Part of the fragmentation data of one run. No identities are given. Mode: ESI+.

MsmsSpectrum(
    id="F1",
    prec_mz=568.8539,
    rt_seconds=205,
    ms2=[(184.0729, 100), (133.0853, 60), (89.0591, 55), (177.1104, 33), (221.1391, 28), (188.1023, 19), (567.3000, 19), (243.1529, 15), (102.0673, 15), (166.0894, 15), (566.2617, 14), (210.1157, 11), (155.0982, 10), (185.0754, 10), (265.1663, 10), (560.8383, 9), (309.2027, 7), (90.0621, 7), (135.0876, 7), (209.0817, 7), (568.8556, 7), (254.1405, 6), (124.9982, 5), (317.6982, 5), (377.2108, 5), (178.1175, 5), (199.1299, 5), (233.0576, 5)]
)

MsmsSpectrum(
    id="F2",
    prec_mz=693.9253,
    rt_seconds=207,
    ms2=[(133.0866, 100), (693.9233, 53), (177.1117, 53), (89.0589, 47), (221.1382, 28), (685.9214, 15), (685.4134, 14), (675.4063, 13), (101.0618, 12), (686.4129, 12), (663.8932, 11), (302.1843, 9), (178.1130, 9), (280.1689, 9), (692.4116, 8), (187.1337, 8), (181.0517, 8), (258.1605, 8), (692.3872, 8), (481.2593, 7), (145.0826, 7), (87.0425, 7), (265.1668, 7), (346.2157, 7), (309.1982, 7), (332.7126, 7), (691.4186, 7), (525.2921, 7)]
)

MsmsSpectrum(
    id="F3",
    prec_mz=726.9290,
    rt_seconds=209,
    ms2=[(726.9272, 100), (724.4507, 60), (715.9385, 50), (724.9517, 49), (718.4160, 45), (716.4445, 44), (133.0860, 42), (89.0582, 37), (718.9156, 31), (719.4150, 17), (177.1124, 17), (716.9402, 13), (725.3530, 13), (725.3861, 13), (525.2897, 12), (569.3174, 10), (613.3378, 9), (265.1656, 9), (221.1388, 8), (707.4351, 7), (717.4459, 6), (151.0394, 6), (657.3836, 6), (393.2077, 5), (707.9263, 5), (131.0716, 5), (309.1913, 5), (537.2853, 4)]
)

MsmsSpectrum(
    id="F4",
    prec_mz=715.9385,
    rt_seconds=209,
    ms2=[(133.0860, 100), (89.0586, 72), (715.9346, 52), (177.1113, 47), (713.4378, 28), (712.3765, 25), (713.3885, 24), (714.3860, 21), (309.1911, 16), (707.4238, 15), (714.4294, 11), (254.1414, 9), (131.0696, 9), (354.7239, 9), (369.2223, 9), (134.0928, 9), (291.1607, 9), (437.2354, 9), (669.3781, 9), (93.0716, 9), (432.2833, 8), (569.3044, 8), (707.9347, 8), (219.1212, 8), (221.1359, 8), (346.2602, 8), (657.3721, 8), (324.2051, 7)]
)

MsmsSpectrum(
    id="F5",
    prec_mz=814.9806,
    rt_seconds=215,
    ms2=[(814.9799, 100), (812.5085, 89), (813.0032, 60), (89.0600, 50), (804.4943, 38), (133.0843, 30), (806.4617, 29), (813.4257, 27), (803.9886, 25), (177.1117, 23), (804.9937, 23), (806.9691, 18), (807.4656, 15), (757.4255, 15), (134.0891, 11), (471.2226, 10), (811.4292, 9), (613.3412, 8), (812.4011, 8), (221.1342, 7), (305.1474, 7), (572.3104, 7), (795.4895, 7), (435.2260, 7), (701.4034, 7), (570.3122, 7), (299.0943, 7), (401.1613, 7)]
)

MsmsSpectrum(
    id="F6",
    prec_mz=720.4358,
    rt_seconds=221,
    ms2=[(215.1279, 100), (720.4378, 99), (703.4130, 36), (216.1329, 19), (133.0867, 19), (704.4191, 19), (259.1528, 16), (89.0597, 13), (197.1178, 12), (685.4059, 11), (347.2039, 10), (177.1132, 9), (717.3638, 8), (303.1788, 8), (717.8916, 7), (221.1387, 7), (125.0947, 7), (705.4078, 5), (209.1118, 5), (155.1027, 5), (718.4069, 5), (352.2284, 5), (317.1801, 5), (494.2567, 5), (421.2563, 4), (718.9336, 4), (145.0889, 4), (403.2260, 4)]
)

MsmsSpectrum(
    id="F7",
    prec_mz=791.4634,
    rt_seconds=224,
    ms2=[(215.1280, 100), (791.4637, 51), (133.0847, 30), (89.0587, 26), (216.1336, 18), (259.1556, 15), (773.4478, 13), (347.2062, 12), (177.1106, 11), (774.4550, 10), (303.1785, 8), (413.2098, 8), (87.0413, 6), (191.0712, 6), (315.1836, 5), (435.2608, 5), (427.1972, 5), (221.1416, 4), (197.1123, 4), (449.2232, 4), (283.1768, 4), (304.1905, 4), (465.2482, 4), (103.0415, 4)]
)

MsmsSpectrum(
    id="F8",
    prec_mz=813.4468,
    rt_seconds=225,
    ms2=[(813.4443, 100), (809.4949, 6), (215.1279, 5), (810.4924, 5), (792.4614, 3), (793.4683, 2), (133.0865, 2), (811.4932, 1), (811.4409, 1), (625.3397, 1), (197.1145, 1), (259.1563, 1), (89.0610, 1), (427.1951, 1), (413.2098, 1), (216.1341, 1), (239.1503, 1), (809.4137, 1), (178.1156, 1), (347.2075, 1)]
)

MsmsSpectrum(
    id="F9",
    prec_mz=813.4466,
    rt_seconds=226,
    ms2=[(813.4469, 100), (215.1280, 7), (810.4966, 3), (809.4901, 3), (133.0847, 3), (216.1315, 2), (427.1943, 2), (792.4683, 2), (811.4684, 2), (811.4332, 1), (259.1535, 1), (625.3390, 1), (793.4753, 1), (178.1166, 1), (413.2162, 1), (284.1760, 1), (421.2532, 1), (304.1831, 1), (626.3439, 1), (207.1051, 1), (809.3388, 1), (109.0634, 1), (89.0604, 1), (303.1904, 1), (365.1873, 1), (409.1834, 1), (152.0795, 1), (435.2255, 1)]
)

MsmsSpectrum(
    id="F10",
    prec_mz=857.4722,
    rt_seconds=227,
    ms2=[(857.4717, 100), (853.5146, 7), (215.1272, 6), (854.5245, 4), (216.1308, 2), (836.4858, 2), (133.0868, 1), (259.1485, 1), (303.1737, 1), (855.5273, 1), (89.0606, 1), (449.2470, 1), (837.4930, 1), (855.4424, 1), (853.4059, 1), (304.1835, 1), (854.4012, 1), (177.1121, 1), (465.2386, 1), (347.2057, 1), (405.2046, 1), (818.4706, 1), (852.5311, 1), (464.2734, 1), (469.2303, 1), (513.1595, 1), (391.2298, 1), (429.1753, 1)]
)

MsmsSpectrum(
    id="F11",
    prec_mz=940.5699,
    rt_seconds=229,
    ms2=[(940.5677, 100), (215.1278, 65), (133.0862, 27), (259.1524, 16), (89.0587, 13), (303.1816, 12), (177.1116, 11), (923.5479, 9), (216.1297, 8), (221.1397, 6), (347.2072, 5), (197.1195, 5), (937.4636, 4), (435.2664, 4), (924.5557, 4), (125.0962, 3), (938.4816, 3), (241.1459, 3)]
)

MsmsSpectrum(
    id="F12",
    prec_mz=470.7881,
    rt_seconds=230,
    ms2=[(215.1283, 100), (133.0852, 39), (89.0597, 32), (464.2559, 30), (453.2688, 25), (171.1007, 19), (468.2654, 18), (469.2414, 16), (189.1123, 15), (464.7672, 13), (461.7822, 12), (177.1095, 12), (216.1305, 12), (125.0937, 11), (469.2858, 11), (453.7762, 9), (376.2102, 8), (199.1252, 8), (420.2336, 7), (468.2154, 7), (197.1196, 7), (230.1452, 7), (295.1657, 7), (274.1761, 6), (102.0670, 6), (303.1781, 6), (121.0746, 6), (134.0861, 6)]
)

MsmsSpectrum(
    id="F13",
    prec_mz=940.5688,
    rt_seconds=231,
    ms2=[(940.5690, 100), (215.1279, 75), (303.1808, 15), (133.0841, 14), (259.1523, 14), (89.0606, 12), (923.5391, 10), (177.1108, 10), (216.1309, 10), (347.2073, 8), (145.0838, 5), (924.5364, 5), (937.5309, 4), (260.1546, 4), (391.2325, 4), (101.0586, 3), (221.1382, 3), (125.0954, 3)]
)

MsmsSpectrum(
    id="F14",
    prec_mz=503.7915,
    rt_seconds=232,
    ms2=[(215.1284, 100), (486.2716, 55), (486.7760, 28), (133.0867, 24), (89.0597, 23), (171.1028, 15), (177.1128, 13), (216.1297, 13), (487.2759, 11), (125.0946, 11), (121.0747, 11), (483.8002, 11), (303.1817, 11), (475.2834, 10), (475.7822, 9), (259.1543, 7), (189.1105, 7), (484.2948, 7), (410.2294, 7), (501.2797, 7), (197.1166, 6), (464.7553, 5), (442.2480, 5), (449.2375, 5), (493.3144, 5), (145.0890, 4), (97.1007, 4), (435.2526, 4)]
)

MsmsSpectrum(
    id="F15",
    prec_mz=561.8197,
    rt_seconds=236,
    ms2=[(215.1272, 100), (89.0593, 30), (133.0850, 28), (552.3168, 28), (552.8167, 15), (216.1312, 14), (177.1131, 14), (197.1189, 14), (550.3347, 11), (121.0729, 11), (541.3163, 10), (303.1806, 9), (549.8312, 9), (87.0432, 7), (171.0999, 7), (541.8228, 7), (479.2867, 7), (199.1324, 7), (553.3105, 7), (221.1353, 6), (559.3271, 6), (558.7863, 6), (145.0852, 6), (259.1540, 6), (175.0971, 6), (125.0972, 6), (317.1769, 6), (189.1134, 5)]
)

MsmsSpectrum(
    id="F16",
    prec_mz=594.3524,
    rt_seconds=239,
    ms2=[(215.1272, 100), (133.0847, 33), (89.0594, 28), (177.1114, 21), (591.3197, 18), (574.3229, 18), (592.3415, 17), (121.0744, 16), (259.1544, 16), (303.1811, 14), (216.1320, 14), (591.8353, 13), (585.8479, 11), (585.3483, 10), (574.8304, 9), (347.2083, 7), (171.1043, 6), (435.2557, 6), (391.2389, 5), (592.8416, 5), (575.8291, 5), (125.0941, 5), (99.0416, 4), (583.3329, 4), (197.1178, 4), (145.0854, 4)]
)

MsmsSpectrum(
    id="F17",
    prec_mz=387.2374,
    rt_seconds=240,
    ms2=[(387.2398, 100), (171.1034, 31), (227.1247, 15), (97.1003, 12), (293.2170, 12), (301.1101, 11), (153.0890, 10), (385.2310, 10), (163.1037, 10), (99.0818, 9), (369.2126, 9), (369.2540, 9), (371.2023, 9), (185.1080, 8), (118.0582, 8), (119.0877, 8), (207.1415, 8), (237.1271, 8), (155.0635, 7), (358.1999, 7), (367.1483, 7), (384.8943, 7), (206.1459, 7), (259.0747, 7), (177.1458, 7), (231.1263, 7), (205.1300, 6), (290.2068, 6)]
)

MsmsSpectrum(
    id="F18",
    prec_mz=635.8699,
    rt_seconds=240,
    ms2=[(215.1275, 100), (635.8637, 35), (133.0864, 31), (615.8683, 24), (89.0591, 23), (618.3513, 22), (627.3582, 22), (627.8561, 19), (618.8561, 17), (177.1122, 15), (616.3730, 13), (303.1797, 12), (633.3945, 12), (607.3612, 12), (259.1508, 11), (216.1303, 10), (625.3767, 9), (121.0744, 9), (125.0948, 8), (309.2007, 7), (171.1031, 6), (624.8793, 6), (97.0991, 6), (347.2052, 6), (197.1167, 6), (634.3555, 6), (221.1415, 6), (633.8938, 5)]
)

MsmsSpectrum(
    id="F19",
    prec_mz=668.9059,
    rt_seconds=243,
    ms2=[(215.1251, 100), (667.3564, 63), (666.3943, 50), (666.8611, 49), (665.3758, 46), (177.1133, 39), (667.2714, 28), (660.3989, 27), (303.1768, 26), (667.4037, 23), (89.0585, 20), (353.2345, 20), (133.0840, 20), (659.9062, 19), (665.7951, 19), (305.1689, 18), (269.1815, 17), (211.0988, 16), (216.1293, 16), (635.3516, 16), (259.1509, 16), (199.1350, 16), (165.0935, 15), (175.0947, 15), (581.2838, 14), (309.1676, 14), (552.3245, 14), (142.1179, 13)]
)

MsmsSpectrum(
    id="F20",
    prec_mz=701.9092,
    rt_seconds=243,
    ms2=[(215.1275, 100), (701.9117, 57), (699.4282, 43), (693.3984, 23), (133.0859, 20), (177.1103, 19), (690.9127, 18), (693.8966, 17), (681.9078, 16), (89.0581, 16), (369.1940, 15), (216.1241, 14), (684.3959, 12), (699.9336, 12), (684.8979, 12), (303.1817, 11), (700.3992, 11), (687.4227, 11), (171.1022, 10), (698.8364, 9), (328.2016, 9), (581.3118, 9), (259.1505, 8), (539.2963, 8), (295.1683, 8), (437.2157, 8), (260.1500, 8), (101.0618, 8)]
)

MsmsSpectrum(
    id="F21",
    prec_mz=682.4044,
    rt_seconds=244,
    ms2=[(215.1287, 100), (133.0848, 49), (679.3775, 48), (680.3871, 46), (679.8909, 30), (89.0583, 24), (680.9019, 17), (353.2225, 17), (347.2000, 15), (216.1315, 15), (671.3802, 12), (303.1837, 12), (351.2155, 12), (177.1158, 11), (673.9083, 11), (121.0750, 10), (415.2570, 10), (157.0995, 9), (349.1955, 9), (241.1448, 8), (673.3907, 8), (145.0838, 8), (591.3497, 8), (671.8869, 8), (328.2041, 8), (187.1169, 7), (391.2272, 7), (674.3994, 7)]
)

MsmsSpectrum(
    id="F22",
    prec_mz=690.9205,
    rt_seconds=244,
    ms2=[(215.1262, 100), (689.3707, 57), (89.0587, 55), (133.0862, 43), (684.3862, 36), (437.2421, 25), (682.4185, 24), (688.3797, 22), (216.1331, 20), (121.0723, 17), (351.2551, 17), (275.2079, 16), (673.3809, 16), (177.1091, 16), (259.1451, 16), (262.1612, 14), (682.9115, 14), (669.3602, 14), (481.2637, 13), (303.1793, 13), (283.1794, 13), (351.2017, 12), (395.2106, 12), (681.9253, 12), (483.2721, 12), (688.8876, 12), (674.3799, 12), (684.8926, 12)]
)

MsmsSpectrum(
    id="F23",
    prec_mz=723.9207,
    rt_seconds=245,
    ms2=[(723.9200, 100), (215.1292, 91), (721.4382, 74), (133.0869, 53), (89.0608, 34), (721.9437, 29), (722.3833, 27), (712.9340, 27), (303.1782, 26), (715.4117, 25), (177.1130, 22), (259.1487, 22), (216.1343, 19), (184.0720, 19), (569.3334, 18), (397.2466, 17), (721.8794, 17), (713.4332, 17), (722.3190, 17), (706.9141, 15), (721.3139, 13), (720.4048, 13), (706.4016, 13), (313.1703, 11), (707.3877, 10), (716.4175, 10), (175.1081, 10), (375.2006, 10)]
)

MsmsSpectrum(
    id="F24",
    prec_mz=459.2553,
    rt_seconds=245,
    ms2=[(459.2539, 100), (443.2668, 7), (89.0607, 7), (457.2421, 6), (81.0685, 6), (217.1069, 6), (265.1449, 5), (401.2389, 5), (457.2913, 4), (125.0950, 4), (209.1210, 4), (149.1002, 4), (171.0994, 4), (331.2083, 4), (169.1034, 4), (439.2275, 4), (447.2381, 4), (123.0835, 4), (213.1163, 4), (215.1676, 3), (425.2832, 3), (173.1317, 3), (239.1401, 3), (430.7244, 3), (271.1696, 3), (423.2620, 3), (441.2434, 3), (297.1826, 3)]
)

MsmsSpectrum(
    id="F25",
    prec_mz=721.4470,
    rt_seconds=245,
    ms2=[(215.1266, 100), (89.0596, 71), (133.0836, 55), (719.4083, 40), (199.1309, 37), (718.4261, 35), (715.3979, 27), (259.1547, 26), (87.0417, 23), (718.3710, 23), (719.3595, 23), (712.9396, 21), (393.2088, 21), (177.1142, 20), (706.9135, 19), (717.9108, 19), (153.0856, 18), (149.0892, 17), (164.0945, 17), (702.3765, 15), (551.3477, 15), (701.4825, 15), (704.4283, 15), (331.1747, 14), (451.2781, 14), (584.2933, 14), (705.4326, 14), (341.1743, 14)]
)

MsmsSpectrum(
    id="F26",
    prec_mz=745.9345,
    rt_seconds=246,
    ms2=[(215.1277, 100), (745.9426, 48), (133.0888, 30), (259.1512, 29), (229.1422, 26), (743.4562, 25), (184.0730, 24), (216.1326, 21), (743.4063, 19), (395.1751, 18), (483.3676, 18), (744.4219, 18), (260.1588, 17), (726.4514, 16), (473.2107, 16), (710.4234, 15), (742.4236, 14), (89.0586, 14), (303.1808, 14), (743.9558, 14), (137.0587, 14), (97.1020, 13), (737.9249, 13), (742.4844, 13), (177.1164, 13), (339.1724, 13), (743.3556, 13), (726.8962, 13)]
)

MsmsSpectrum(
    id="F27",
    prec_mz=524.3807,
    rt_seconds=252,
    ms2=[(239.1630, 100), (199.1314, 80), (371.2462, 66), (331.2131, 61), (471.3298, 48), (339.2525, 45), (321.2443, 38), (521.3445, 37), (521.2906, 31), (322.2494, 27), (522.3482, 24), (522.3163, 22), (240.1634, 21), (522.2708, 20), (131.0847, 17), (121.0628, 17), (223.1358, 16), (453.3168, 16), (243.1569, 16), (347.2097, 15), (349.2251, 15), (223.1747, 14), (139.1110, 14), (184.0727, 13), (188.0976, 13), (125.0978, 13), (249.1006, 12), (505.7639, 12)]
)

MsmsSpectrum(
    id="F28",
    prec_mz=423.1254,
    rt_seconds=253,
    ms2=[(285.0204, 100), (139.1099, 76), (421.2537, 58), (421.2120, 25), (405.2283, 24), (131.0862, 22), (161.0984, 21), (227.1242, 21), (93.0713, 20), (125.0975, 17), (213.1593, 16), (172.0995, 15), (221.1483, 15), (420.7336, 15), (420.7615, 15), (83.0479, 14), (109.0628, 14), (163.0747, 14), (235.1260, 14), (133.0915, 14), (403.2821, 14), (107.0862, 13), (264.1044, 13), (195.0946, 13), (287.0208, 13), (385.1990, 13), (97.0610, 12), (291.1881, 12)]
)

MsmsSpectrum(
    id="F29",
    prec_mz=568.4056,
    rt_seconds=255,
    ms2=[(239.1618, 100), (199.1320, 72), (565.3732, 60), (415.2659, 50), (515.3566, 46), (566.3579, 39), (321.2428, 36), (565.3266, 34), (375.2389, 33), (516.3561, 30), (177.1140, 29), (133.0831, 27), (322.2472, 26), (215.1257, 24), (339.2558, 18), (277.2081, 18), (416.2664, 17), (240.1686, 17), (565.2659, 16), (213.1499, 16), (568.4083, 15), (81.0688, 15), (347.2048, 15), (163.1106, 14), (533.3702, 14), (223.1786, 14), (173.0994, 13), (535.3255, 12)]
)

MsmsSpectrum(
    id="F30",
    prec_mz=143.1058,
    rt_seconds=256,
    ms2=[(143.1057, 100), (125.0979, 12), (97.0989, 11), (98.1027, 11), (75.0304, 8), (79.0541, 6)]
)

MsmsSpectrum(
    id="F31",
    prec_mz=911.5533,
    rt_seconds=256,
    ms2=[(911.5537, 100), (909.5200, 7), (133.0859, 5), (239.1652, 5), (199.1346, 4), (908.6005, 4), (907.5988, 4), (511.2544, 3), (322.2469, 3), (89.0588, 3), (908.5085, 3), (907.5262, 3), (340.2532, 2), (581.3127, 2), (854.5447, 2), (907.6661, 2), (784.3282, 2), (909.6412, 2), (582.2158, 1), (321.2453, 1), (467.2308, 1), (262.1272, 1), (265.1597, 1), (422.2531, 1), (101.0532, 1), (399.2249, 1), (430.1824, 1), (189.1135, 1)]
)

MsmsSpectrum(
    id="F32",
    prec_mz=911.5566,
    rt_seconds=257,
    ms2=[(911.5544, 100), (907.6009, 10), (909.5439, 7), (909.4930, 6), (908.6111, 4), (907.5135, 4), (908.5016, 3), (321.2462, 3), (199.1301, 3), (167.0495, 3), (217.1606, 2), (907.0106, 2), (511.2538, 2), (908.4222, 2), (714.4216, 2), (339.2650, 2), (734.4604, 2), (475.2745, 2), (243.1003, 2), (184.0808, 2), (750.0406, 2), (233.1490, 2), (383.1876, 2), (471.2083, 2), (227.0583, 2), (687.4571, 2), (464.2037, 2), (412.0914, 2)]
)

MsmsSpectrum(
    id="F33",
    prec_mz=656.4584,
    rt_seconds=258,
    ms2=[(656.4601, 100), (503.3208, 61), (239.1628, 58), (199.1332, 56), (321.2392, 44), (463.2898, 28), (603.4125, 27), (504.3268, 21), (654.3846, 20), (604.4134, 20), (133.0877, 19), (89.0586, 19), (339.2501, 15), (653.3605, 15), (215.1254, 13), (653.3160, 12), (464.2982, 11), (277.2176, 11), (322.2487, 10), (157.1222, 9), (240.1634, 9), (640.3524, 9), (209.1194, 9), (327.2073, 9), (337.2381, 9), (654.3251, 8), (223.1697, 8), (621.4267, 8)]
)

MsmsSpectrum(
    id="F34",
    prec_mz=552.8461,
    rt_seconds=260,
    ms2=[(551.3207, 100), (239.1645, 87), (184.0751, 86), (199.1318, 80), (133.0868, 69), (89.0588, 68), (464.7587, 46), (215.1260, 46), (99.0790, 45), (177.1119, 42), (277.2150, 41), (551.2603, 39), (339.2491, 37), (109.0984, 37), (550.2928, 34), (515.3380, 33), (321.2433, 32), (464.2621, 32), (550.3328, 30), (533.3043, 29), (537.3018, 29), (200.1328, 28), (101.0606, 26), (456.7568, 25), (111.0778, 25), (201.1094, 24), (393.2208, 24), (291.1982, 22)]
)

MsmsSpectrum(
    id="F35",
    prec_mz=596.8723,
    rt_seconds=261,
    ms2=[(199.1344, 100), (239.1627, 81), (595.3278, 71), (133.0845, 70), (520.8100, 62), (215.1281, 59), (570.8567, 54), (89.0582, 52), (177.1115, 50), (593.3297, 47), (570.3474, 46), (500.2879, 45), (277.2134, 42), (99.0795, 40), (321.2451, 38), (508.2850, 37), (567.8742, 37), (594.3322, 35), (155.1069, 34), (195.1385, 33), (277.0912, 32), (520.3220, 31), (508.7918, 30), (518.3198, 29), (240.1671, 26), (339.2518, 25), (367.2127, 25), (520.2990, 25)]
)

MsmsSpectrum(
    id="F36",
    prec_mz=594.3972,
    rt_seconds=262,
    ms2=[(239.1641, 100), (89.0588, 98), (133.0850, 98), (199.1318, 90), (321.2412, 61), (520.3054, 54), (570.3465, 39), (591.3194, 38), (500.2966, 35), (195.1388, 31), (568.3677, 29), (339.2535, 28), (277.2166, 28), (432.2562, 27), (508.7862, 26), (505.8116, 25), (508.2897, 24), (591.3574, 24), (200.1362, 23), (215.1250, 23), (177.1147, 22), (559.3507, 22), (207.1356, 22), (592.3237, 22), (109.1010, 21), (509.3001, 21), (518.3289, 21), (519.3241, 20)]
)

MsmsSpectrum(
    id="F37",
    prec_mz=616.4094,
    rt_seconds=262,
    ms2=[(89.0585, 100), (133.0869, 97), (239.1651, 85), (540.0030, 74), (199.1319, 60), (277.2150, 58), (215.1290, 53), (227.9263, 52), (321.2431, 46), (614.3399, 45), (339.2531, 41), (99.0808, 39), (590.3897, 38), (245.9367, 36), (558.0263, 35), (613.3733, 33), (592.3607, 33), (613.3210, 33), (589.8874, 32), (223.1703, 32), (519.8220, 32), (287.9423, 30), (303.1850, 28), (393.9694, 28), (289.9442, 27), (412.2398, 27), (415.9725, 27), (233.0698, 26)]
)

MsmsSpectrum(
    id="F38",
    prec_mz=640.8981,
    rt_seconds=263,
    ms2=[(199.1311, 100), (239.1634, 88), (133.0854, 78), (564.8380, 63), (89.0603, 60), (277.2133, 57), (177.1126, 56), (544.8239, 52), (321.2417, 50), (544.3232, 46), (215.1286, 42), (614.3683, 40), (611.8936, 36), (564.3262, 34), (638.3876, 34), (339.2509, 30), (195.1341, 26), (273.1461, 26), (542.3336, 26), (582.3199, 25), (639.3522, 23), (109.1000, 22), (240.1676, 22), (637.3468, 21), (637.4033, 21), (631.3655, 20), (99.0813, 20), (175.0975, 20)]
)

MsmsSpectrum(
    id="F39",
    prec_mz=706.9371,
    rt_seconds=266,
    ms2=[(706.9286, 100), (199.1346, 59), (89.0589, 53), (321.2390, 50), (630.3699, 49), (705.4218, 46), (133.0833, 44), (239.1609, 42), (627.8929, 41), (339.2518, 37), (177.1137, 33), (704.4687, 31), (610.3556, 30), (705.3530, 30), (630.8719, 29), (322.2440, 29), (677.9341, 29), (680.4172, 29), (607.8788, 26), (608.3727, 25), (215.1295, 24), (680.9241, 24), (277.2192, 22), (704.4352, 21), (704.3785, 20), (681.4153, 20), (610.8547, 18), (631.3718, 16)]
)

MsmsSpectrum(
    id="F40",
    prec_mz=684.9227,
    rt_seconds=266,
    ms2=[(199.1325, 100), (321.2464, 42), (339.2562, 32), (239.1600, 28), (177.1124, 27), (89.0594, 27), (683.3781, 27), (658.9053, 25), (133.0873, 24), (215.1277, 21), (681.3866, 21), (608.3633, 20), (683.3338, 18), (655.9331, 18), (277.2182, 17), (588.3375, 17), (682.4628, 15), (629.4045, 15), (349.1855, 14), (647.3371, 14), (682.3606, 14), (322.2427, 13), (588.8458, 12), (233.1383, 12), (365.1971, 12), (389.2151, 12), (605.8794, 12), (478.2740, 11)]
)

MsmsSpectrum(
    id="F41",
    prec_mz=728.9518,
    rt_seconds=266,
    ms2=[(728.9509, 100), (199.1342, 72), (239.1623, 66), (89.0598, 62), (726.4750, 54), (726.9769, 49), (321.2481, 49), (133.0868, 48), (652.3849, 46), (215.1289, 43), (652.8876, 36), (177.1104, 35), (650.4039, 30), (702.4387, 28), (653.3831, 26), (639.4046, 24), (727.3439, 23), (727.3765, 21), (87.0410, 21), (702.9387, 21), (711.9197, 20), (694.3660, 19), (725.4208, 19), (650.9085, 18), (208.1353, 18), (632.8702, 18), (638.4169, 18), (629.8950, 17)]
)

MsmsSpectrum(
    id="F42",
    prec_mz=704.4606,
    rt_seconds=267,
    ms2=[(133.0851, 100), (199.1302, 89), (89.0599, 72), (321.2444, 55), (630.3720, 54), (680.4130, 51), (701.3781, 48), (702.3957, 48), (701.4106, 46), (239.1655, 44), (177.1138, 42), (610.8588, 42), (630.8644, 40), (680.9133, 40), (677.9421, 39), (701.8934, 37), (215.1293, 36), (277.2135, 35), (607.8750, 34), (628.3965, 31), (339.2538, 30), (687.4445, 30), (610.3602, 27), (125.0970, 27), (687.4042, 25), (678.4350, 24), (340.2585, 23), (532.3124, 22)]
)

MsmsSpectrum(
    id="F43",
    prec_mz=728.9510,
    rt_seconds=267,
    ms2=[(239.1655, 100), (728.9494, 96), (199.1333, 77), (89.0585, 69), (133.0852, 58), (726.9700, 57), (727.3601, 52), (321.2420, 49), (652.3810, 46), (702.9345, 38), (632.3662, 35), (727.4250, 34), (339.2587, 32), (700.4536, 25), (726.4832, 24), (229.1437, 24), (652.8862, 23), (650.4158, 22), (177.1113, 22), (629.8862, 21), (703.4310, 20), (702.4063, 20), (151.1105, 20), (671.3998, 19), (726.4092, 19), (145.0870, 18), (419.2215, 18), (700.9504, 18)]
)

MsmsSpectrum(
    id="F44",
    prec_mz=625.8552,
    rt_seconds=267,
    ms2=[(623.0327, 100), (622.0288, 72), (201.1114, 20), (624.0366, 18), (215.1281, 15), (227.9288, 11), (225.9316, 11), (245.9366, 9), (541.0048, 9), (89.0578, 8), (558.0142, 8), (540.0139, 8), (248.9155, 7), (393.9727, 6), (625.8577, 6), (229.9234, 6), (246.9151, 6), (133.0860, 6), (157.0864, 6), (290.9299, 6), (228.9073, 5), (623.3956, 5), (267.9413, 5), (269.9345, 5), (329.9583, 4), (243.9436, 4), (287.9478, 4), (455.9895, 4)]
)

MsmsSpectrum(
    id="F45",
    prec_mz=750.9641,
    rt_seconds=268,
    ms2=[(184.0744, 100), (199.1305, 93), (749.4286, 85), (722.4587, 75), (277.2096, 69), (321.2364, 67), (748.4802, 66), (133.0815, 62), (747.8165, 57), (339.2495, 54), (731.4135, 52), (654.8821, 52), (747.4257, 50), (749.3423, 50), (725.4427, 48), (419.2390, 46), (716.4396, 46), (177.1201, 43), (672.9118, 41), (239.1601, 40), (748.9892, 40), (169.1230, 39), (421.2214, 37), (749.3834, 37), (635.3735, 36), (735.4246, 35), (743.3878, 35), (221.1383, 34)]
)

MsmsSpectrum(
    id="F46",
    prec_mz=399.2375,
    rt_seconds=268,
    ms2=[(399.2415, 100), (227.1260, 51), (211.1341, 28), (379.2539, 24), (133.1021, 22), (171.0990, 16), (125.0927, 14), (379.2085, 14), (397.2126, 11), (191.1065, 11), (85.0654, 10), (97.0995, 10), (358.1758, 10), (363.2184, 10), (209.1155, 10), (383.2430, 10), (151.0751, 10), (190.1067, 9), (89.0611, 9), (193.1259, 9), (173.1351, 8), (291.1569, 8), (361.2257, 8), (365.7018, 8), (176.1314, 8), (363.2665, 8), (109.1003, 8), (337.1918, 7)]
)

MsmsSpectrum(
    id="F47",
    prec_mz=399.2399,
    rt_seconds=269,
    ms2=[(211.1330, 100), (379.2490, 53), (135.0826, 46), (125.0954, 42), (113.0588, 40), (171.1024, 34), (383.2525, 31), (397.2630, 31), (99.0423, 28), (169.0758, 26), (193.1218, 26), (155.1047, 25), (209.1189, 24), (247.1319, 23), (121.1013, 23), (175.1118, 23), (308.1201, 23), (353.1596, 23), (228.1351, 22), (381.2703, 22), (109.1022, 21), (305.1365, 21), (291.1941, 20), (86.0524, 19), (97.0982, 19), (173.1235, 19), (193.0853, 19), (227.1323, 19)]
)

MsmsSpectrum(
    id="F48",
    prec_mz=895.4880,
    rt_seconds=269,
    ms2=[(895.4847, 100), (215.1278, 12), (893.4683, 9), (891.5346, 7), (893.5581, 6), (893.5223, 5), (892.5307, 5), (133.0849, 5), (439.2338, 5), (216.1254, 4), (184.0749, 4), (892.4889, 4), (143.1052, 3), (87.0435, 3), (221.1543, 3), (177.0521, 3), (284.0993, 3), (259.1501, 3), (373.1511, 3), (871.0489, 3), (478.2684, 3), (321.2398, 2), (502.2694, 2), (893.4025, 2), (205.0866, 2), (239.1458, 2), (263.1325, 2), (276.2030, 2)]
)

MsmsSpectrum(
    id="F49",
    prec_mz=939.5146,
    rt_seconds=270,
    ms2=[(939.5157, 100), (215.1272, 20), (937.5554, 7), (935.5598, 7), (936.5756, 4), (936.5271, 4), (937.4783, 4), (303.1848, 4), (216.1319, 3), (918.5355, 3), (259.1565, 3), (177.1117, 3), (217.1478, 2), (937.4351, 2), (133.0848, 2), (177.0916, 2), (477.2399, 2), (151.0738, 2), (169.1239, 2), (199.1323, 2), (467.2628, 2), (571.3355, 2), (563.3414, 2), (321.1844, 2), (491.2274, 2), (340.2160, 2), (388.2211, 2), (625.2679, 2)]
)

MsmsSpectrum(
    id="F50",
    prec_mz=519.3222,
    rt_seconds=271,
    ms2=[(519.3212, 100), (517.3124, 54), (517.2727, 31), (215.1277, 30), (89.0609, 24), (125.0976, 17), (387.2347, 15), (516.2784, 15), (157.1241, 14), (483.2986, 12), (293.2163, 12), (169.1214, 12), (245.1424, 11), (119.0827, 11), (193.1227, 11), (171.1005, 10), (147.1192, 10), (95.0464, 10), (133.0836, 10), (143.1047, 9), (155.1040, 9), (203.1257, 9), (199.1287, 9), (189.0432, 9), (83.0830, 8), (216.1222, 8), (459.2233, 8), (500.2676, 8)]
)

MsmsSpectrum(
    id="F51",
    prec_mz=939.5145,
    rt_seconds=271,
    ms2=[(939.5145, 100), (935.5568, 15), (215.1257, 11), (936.5681, 10), (937.5534, 8), (259.1559, 4), (453.2582, 4), (304.1819, 3), (416.2433, 3), (329.2137, 3), (523.2730, 3), (900.5862, 3), (469.2348, 3), (769.3821, 3), (330.2028, 3), (493.2467, 3), (574.3721, 3), (89.0612, 3), (363.1529, 2), (561.2780, 2), (678.5112, 2), (441.2340, 2), (513.2212, 2), (524.3194, 2), (617.2754, 2), (937.4320, 2), (133.0863, 2), (453.3027, 2)]
)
